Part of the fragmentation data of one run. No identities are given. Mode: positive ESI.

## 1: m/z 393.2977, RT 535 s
        MZ  Abundance
   52.0180       0.05
   71.8823       0.06
  232.1273       0.07
  265.8945       0.07
  335.1831       0.12
  387.8415       0.07
  393.2982       1.00

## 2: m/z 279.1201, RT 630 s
        MZ  Abundance
   50.8988       0.04
   65.9974       0.05
  221.1144       0.27
  225.0157       0.05
  279.1201       1.00

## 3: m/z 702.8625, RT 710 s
        MZ  Abundance
   90.9766       0.49
  158.9641       0.55
  226.9515       1.00
  294.9394       0.04
  362.9264       0.12
  430.9149       0.03

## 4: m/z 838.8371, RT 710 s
        MZ  Abundance
   90.9766       0.32
  158.9641       0.49
  175.0982       0.02
  190.8391       0.02
  226.9515       1.00
  294.9386       0.04
  362.9257       0.18
  430.9139       0.12
  566.4156       0.02
  581.2651       0.02
  693.1455       0.02

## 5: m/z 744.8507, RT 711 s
        MZ  Abundance
   64.9778       0.52
   90.9767       0.07
   91.8646       0.03
  158.9643       0.06
  200.9521       1.00
  226.9507       0.07
  336.9272       0.25
  404.9155       0.05

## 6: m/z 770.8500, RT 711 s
        MZ  Abundance
   90.9766       0.42
  158.9641       0.49
  208.2525       0.03
  226.9515       1.00
  294.9398       0.04
  362.9273       0.14
  416.9593       0.03
  430.9133       0.08
  528.7639       0.03
  643.0366       0.03

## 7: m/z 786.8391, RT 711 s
        MZ  Abundance
   61.0691       0.06
   64.9777       0.34
   90.9769       0.11
  131.0384       0.06
  140.0290       0.07
  141.1498       0.06
  174.9531       1.00
  200.9524       0.42
  226.9525       0.09
  229.8371       0.07
  242.9410       0.19
  285.7398       0.08
  310.9280       0.41
  378.9158       0.23
  446.9026       0.10
  733.8798       0.08

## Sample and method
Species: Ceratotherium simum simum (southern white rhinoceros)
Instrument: Q Exactive
Preparation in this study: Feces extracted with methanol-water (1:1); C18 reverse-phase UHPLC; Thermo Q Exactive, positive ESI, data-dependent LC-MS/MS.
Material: feces
Sex: female
Extract: methanol-water (1:1)
Latitude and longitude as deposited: 32.88 N, 117.23 W
Health: healthy
Method: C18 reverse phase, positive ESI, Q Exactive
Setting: zoo
Project: SD Zoo - Rhino fecal samples 2019
